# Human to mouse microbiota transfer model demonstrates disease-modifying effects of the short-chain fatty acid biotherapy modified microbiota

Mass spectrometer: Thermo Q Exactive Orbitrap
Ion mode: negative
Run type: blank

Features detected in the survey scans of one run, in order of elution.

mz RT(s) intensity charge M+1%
533.253 806 4.1e4 - -
188.967 806 4.1e4 - -
119.035 806 3.8e4 - -
187.098 806 3.6e4 - -
800.726 807 9.0e4 - -
674.794 807 8.3e4 - -
958.676 807 7.9e4 - -
858.039 807 5.2e4 - -
160.936 807 4.2e4 - -
736.798 808 6.0e4 - -
235.170 808 5.9e4 - -
980.657 808 5.5e4 - -
861.728 808 3.7e4 - -
354.859 808 3.6e4 - -
970.689 809 6.8e4 - -
772.742 809 6.7e4 - -
120.949 809 4.6e4 - -
768.733 810 1.2e5 - -
724.764 810 8.4e4 - -
875.724 810 5.4e4 - -
151.040 810 4.3e4 - -
318.157 810 4.3e4 - -
788.733 811 1.1e5 - -
694.760 811 1.0e5 - -
1000.657 811 4.6e4 - -
928.683 812 6.3e4 - -
683.766 812 4.3e4 - -
144.960 812 4.2e4 - -
713.776 812 3.9e4 - -
506.870 812 3.9e4 - -
140.072 812 3.2e4 - -
100.996 812 1.5e5 - -
757.742 812 8.0e4 - -
681.432 812 7.6e4 - -
674.781 812 6.6e4 - -
1012.655 812 6.5e4 - -
919.694 812 6.0e4 - -
481.841 812 5.7e4 - -
702.096 812 4.8e4 - -
660.797 812 4.4e4 - -
87.009 812 4.2e4 - -
754.416 812 3.8e4 - -
171.067 812 3.8e4 - -
166.062 812 3.6e4 - -
368.870 813 5.6e4 - -
485.853 813 4.7e4 - -
871.368 813 4.0e4 - -
200.933 813 3.8e4 - -
524.320 813 3.5e4 - -
662.770 814 1.4e5 - -
193.072 814 5.8e4 - -
122.958 814 5.6e4 - -
939.694 814 4.8e4 - -
418.358 814 4.3e4 - -
863.704 814 3.6e4 - -
87.045 814 3.2e4 - -
682.768 815 1.2e5 - -
100.980 815 1.1e5 - -
752.076 815 6.1e4 - -
365.375 815 4.6e4 - -
239.140 815 4.1e4 - -
118.942 815 3.8e4 - -
597.387 815 3.6e4 - -
336.891 816 1.6e5 - -
715.752 816 1.2e5 - -
674.789 816 8.6e4 - -
730.088 816 6.6e4 - -
878.705 816 5.5e4 - -
765.407 816 5.1e4 - -
337.888 816 3.9e4 - -
880.700 816 3.8e4 - -
630.785 816 3.6e4 - -
443.853 816 3.5e4 - -
640.783 817 7.4e4 - -
373.884 817 6.8e4 - -
666.779 817 6.5e4 - -
534.821 817 6.3e4 - -
100.973 818 1.5e5 - -
292.912 818 8.0e4 - -
822.723 818 7.8e4 - -
905.692 818 5.9e4 - -
248.895 818 3.8e4 - -
646.781 818 3.5e4 - -
726.748 819 4.6e4 - -
750.070 819 4.0e4 - -
496.336 819 3.8e4 - -
103.015 819 3.2e4 - -
947.675 820 6.3e4 - -
157.087 820 5.9e4 - -
406.860 820 4.7e4 - -
390.871 820 4.4e4 - -
313.918 820 4.4e4 - -
796.720 820 4.3e4 - -
713.779 820 3.9e4 - -
154.087 820 3.8e4 - -
711.430 821 4.6e4 - -
115.003 821 4.4e4 - -
686.279 821 3.7e4 - -
849.703 822 4.1e4 - -
178.815 823 7.4e4 - -
758.753 823 6.6e4 - -
564.792 823 5.4e4 - -
858.708 823 4.5e4 - -
142.982 823 3.9e4 - -
663.805 823 3.6e4 - -
111.020 823 3.2e4 - -
442.853 824 1.2e5 - -
557.841 824 5.0e4 - -
119.035 824 3.6e4 - -
735.750 825 1.3e5 - -
610.823 825 5.5e4 - -
671.781 825 5.3e4 - -
357.885 825 4.5e4 - -
666.776 825 4.2e4 - -
288.157 825 3.6e4 - -
916.685 825 3.6e4 - -
852.713 826 6.0e4 - -
620.783 826 6.0e4 - -
838.709 826 4.8e4 - -
836.049 826 4.7e4 - -
709.424 826 4.6e4 - -
325.904 826 3.9e4 - -
151.040 826 3.3e4 - -
629.786 827 1.2e5 - -
693.765 827 8.2e4 - -
587.802 827 6.8e4 - -
902.684 827 4.9e4 - -
683.767 827 4.1e4 - -
597.386 827 3.9e4 - -
763.402 827 3.7e4 - -
164.035 828 7.3e4 - -
810.722 828 6.3e4 - -
1003.664 828 4.1e4 - -
668.775 828 3.9e4 - -
470.837 828 1.5e5 - -
345.379 828 5.8e4 - -
833.725 828 4.7e4 - -
743.738 828 4.4e4 - -
250.145 828 3.3e4 - -
100.975 829 1.3e5 - -
375.869 829 1.0e5 - -
822.718 829 5.8e4 - -
732.743 829 5.3e4 - -
736.746 829 4.8e4 - -
304.404 829 4.4e4 - -
598.794 830 1.0e5 - -
496.336 830 3.5e4 - -
651.777 831 8.2e4 - -
864.716 831 4.6e4 - -
609.788 832 1.6e5 - -
408.855 832 1.1e5 - -
777.745 832 4.9e4 - -
931.688 832 4.4e4 - -
410.866 832 3.2e4 - -
100.997 833 9.2e4 - -
337.390 833 6.7e4 - -
946.661 833 5.5e4 - -
428.859 833 5.2e4 - -
860.697 833 4.0e4 - -
182.956 833 3.3e4 - -
251.421 833 3.3e4 - -
643.791 834 3.7e4 - -
752.739 834 3.4e4 - -
827.717 834 3.3e4 - -
924.671 835 8.6e4 - -
462.846 836 8.9e4 - -
754.732 836 5.4e4 - -
584.792 836 4.8e4 - -
94.983 836 4.1e4 - -
143.071 836 3.6e4 - -
515.830 837 7.7e4 - -
880.693 837 4.3e4 - -
871.690 837 4.3e4 - -
944.671 837 3.7e4 - -
418.866 838 9.9e4 - -
390.373 838 4.8e4 - -
637.774 838 4.5e4 - -
964.665 838 3.3e4 - -
100.974 839 8.9e4 - -
100.999 839 6.1e4 - -
863.701 839 4.4e4 - -
304.903 839 4.1e4 - -
357.386 840 5.8e4 - -
796.719 840 4.0e4 - -
112.040 840 3.7e4 - -
524.322 840 3.3e4 - -
511.810 841 5.2e4 - -
618.800 841 4.7e4 - -
727.762 841 3.5e4 - -
130.051 841 3.3e4 - -
492.830 842 1.1e5 - -
659.762 842 6.8e4 - -
765.728 842 5.6e4 - -
670.756 842 4.5e4 - -
119.050 842 3.9e4 - -
410.368 842 3.7e4 - -
620.782 842 3.5e4 - -
140.072 842 3.4e4 - -
100.996 843 8.5e4 - -
459.839 843 7.5e4 - -
181.072 843 6.9e4 - -
512.822 843 6.5e4 - -
830.722 843 5.0e4 - -
936.681 843 4.5e4 - -
439.846 844 9.8e4 - -
777.734 844 4.7e4 - -
239.140 844 4.1e4 - -
617.774 844 4.0e4 - -
383.856 844 3.7e4 - -
504.325 844 3.4e4 - -
542.802 845 8.3e4 - -
418.357 845 5.3e4 - -
849.701 845 3.6e4 - -
458.828 845 9.6e4 - -
840.698 845 7.2e4 - -
451.845 845 5.8e4 - -
626.777 845 5.1e4 - -
365.375 845 4.7e4 - -
774.730 845 4.0e4 - -
280.904 845 3.5e4 - -
1008.647 845 3.4e4 - -
553.797 846 1.1e5 - -
628.770 846 8.6e4 - -
712.743 846 7.5e4 - -
283.907 846 6.8e4 - -
365.874 846 4.1e4 - -
734.733 846 4.0e4 - -
701.749 846 4.0e4 - -
698.740 846 3.7e4 - -
187.061 846 3.3e4 - -
238.913 847 1.6e5 - -
606.780 847 1.5e5 - -
386.865 847 1.0e5 - -
545.812 847 8.8e4 - -
818.708 847 7.9e4 - -
690.755 847 6.8e4 - -
565.804 847 5.7e4 - -
312.393 847 3.7e4 - -
381.867 847 3.5e4 - -
258.909 848 1.5e5 - -
303.903 848 1.4e5 - -
573.794 848 7.6e4 - -
648.767 848 5.3e4 - -
858.699 848 4.3e4 - -
679.760 849 5.5e4 - -
337.888 849 4.2e4 - -
280.899 849 4.0e4 - -
842.706 849 3.6e4 - -
428.859 849 3.5e4 - -
752.737 849 3.5e4 - -
520.811 850 9.3e4 - -
540.808 850 7.0e4 - -
478.830 850 6.0e4 - -
398.361 850 5.6e4 - -
825.729 850 3.6e4 - -
355.873 851 1.1e5 - -
524.829 851 5.8e4 - -
621.799 851 4.2e4 - -
338.860 851 3.3e4 - -
250.921 852 1.6e5 - -
292.397 852 5.0e4 - -
671.774 852 4.0e4 - -
447.833 853 1.3e5 - -
550.788 853 4.8e4 - -
289.903 853 3.8e4 - -
570.785 853 3.4e4 - -
425.843 854 7.4e4 - -
531.810 854 7.1e4 - -
121.041 854 3.8e4 - -
467.829 855 1.4e5 - -
522.806 856 8.9e4 - -
595.785 856 5.8e4 - -
740.729 856 3.8e4 - -
513.823 856 3.7e4 - -
406.858 857 1.1e5 1 26
562.797 857 7.4e4 - -
528.799 857 4.1e4 - -
333.881 858 1.1e5 - -
358.857 858 5.1e4 - -
634.766 858 3.7e4 - -
637.773 858 3.4e4 - -
493.328 858 3.2e4 - -
352.864 859 1.5e5 - -
353.876 860 9.5e4 - -
603.771 860 4.7e4 - -
456.833 861 1.0e5 - -
489.820 861 4.7e4 - -
468.827 861 3.5e4 - -
524.830 862 5.0e4 - -
436.840 862 4.6e4 - -
194.906 862 3.5e4 - -
414.847 863 1.3e5 - -
368.870 863 9.0e4 - -
517.803 863 5.2e4 - -
395.854 863 4.9e4 - -
464.821 864 4.5e4 - -
509.813 864 4.4e4 - -
390.411 864 3.8e4 - -
248.928 864 3.5e4 - -
393.419 864 3.4e4 - -
247.911 865 9.9e4 - -
140.919 866 1.0e5 - -
319.998 866 4.6e4 - -
100.996 866 4.1e4 - -
410.406 866 3.5e4 - -
662.763 866 3.4e4 - -
581.782 867 3.7e4 - -
337.429 867 3.7e4 - -
357.425 867 3.3e4 - -
280.006 868 6.6e4 - -
383.855 868 4.7e4 - -
167.932 868 4.5e4 - -
308.883 868 1.6e5 - -
207.044 868 6.9e4 - -
163.054 870 7.7e4 - -
100.976 870 3.3e4 - -
100.992 871 5.6e4 - -
425.963 871 5.1e4 - -
100.980 871 4.8e4 - -
391.843 871 4.4e4 - -
385.970 871 4.3e4 - -
280.899 871 3.5e4 - -
297.886 872 4.2e4 - -
145.051 874 1.5e5 - -
300.894 874 1.1e5 - -
208.935 874 5.0e4 - -
208.039 874 4.8e4 - -
534.256 874 3.5e4 - -
92.047 875 1.2e5 - -
227.916 875 6.3e4 - -
403.851 875 4.0e4 - -
323.035 876 1.1e5 - -
142.917 877 9.6e4 - -
280.905 877 4.8e4 - -
346.877 877 3.6e4 - -
235.905 878 1.3e5 - -
533.253 878 8.2e4 - -
497.806 878 5.1e4 - -
202.919 878 5.0e4 - -
600.763 878 4.5e4 - -
305.875 878 4.0e4 - -
341.869 879 1.6e5 - -
531.255 879 8.1e4 - -
388.834 879 4.7e4 - -
539.795 879 3.5e4 - -
128.072 880 3.5e4 - -
185.056 881 3.9e4 - -
151.021 882 6.5e4 - -
475.816 882 4.8e4 - -
302.056 882 4.5e4 - -
330.871 882 4.4e4 - -
154.087 882 3.3e4 - -
362.855 883 3.8e4 - -
322.863 883 3.3e4 - -
517.799 883 3.3e4 - -
411.839 884 4.7e4 - -
255.901 885 1.4e5 - -
369.852 885 8.5e4 - -
288.157 885 5.3e4 - -
173.046 885 3.4e4 - -
372.859 886 9.6e4 - -
508.802 886 4.7e4 - -
561.784 886 3.9e4 - -
303.049 886 3.8e4 - -
100.992 886 3.8e4 - -
319.878 887 4.6e4 - -
405.847 888 1.0e5 - -
622.753 888 7.3e4 - -
154.063 888 3.3e4 - -
214.034 890 8.2e4 - -
100.996 890 5.5e4 - -
235.954 890 5.3e4 - -
338.860 890 4.8e4 - -
122.907 890 4.6e4 - -
94.990 890 4.0e4 - -
256.890 891 5.8e4 - -
433.830 891 4.3e4 - -
285.878 891 4.0e4 - -
150.525 892 6.8e4 - -
455.820 892 5.5e4 - -
173.957 892 4.7e4 - -
100.978 892 4.1e4 - -
253.120 892 3.3e4 - -
494.801 893 5.6e4 - -
107.067 893 3.3e4 - -
422.835 893 6.7e4 - -
151.056 893 4.0e4 - -
154.947 894 7.2e4 - -
535.289 894 5.8e4 - -
428.825 894 3.9e4 - -
94.970 894 3.2e4 - -
134.049 895 7.7e4 - -
505.794 897 3.5e4 - -
299.882 898 8.9e4 - -
402.838 898 8.1e4 - -
148.962 898 5.2e4 - -
349.855 899 9.9e4 - -
472.806 899 6.6e4 - -
419.828 899 3.8e4 - -
100.997 900 4.5e4 - -
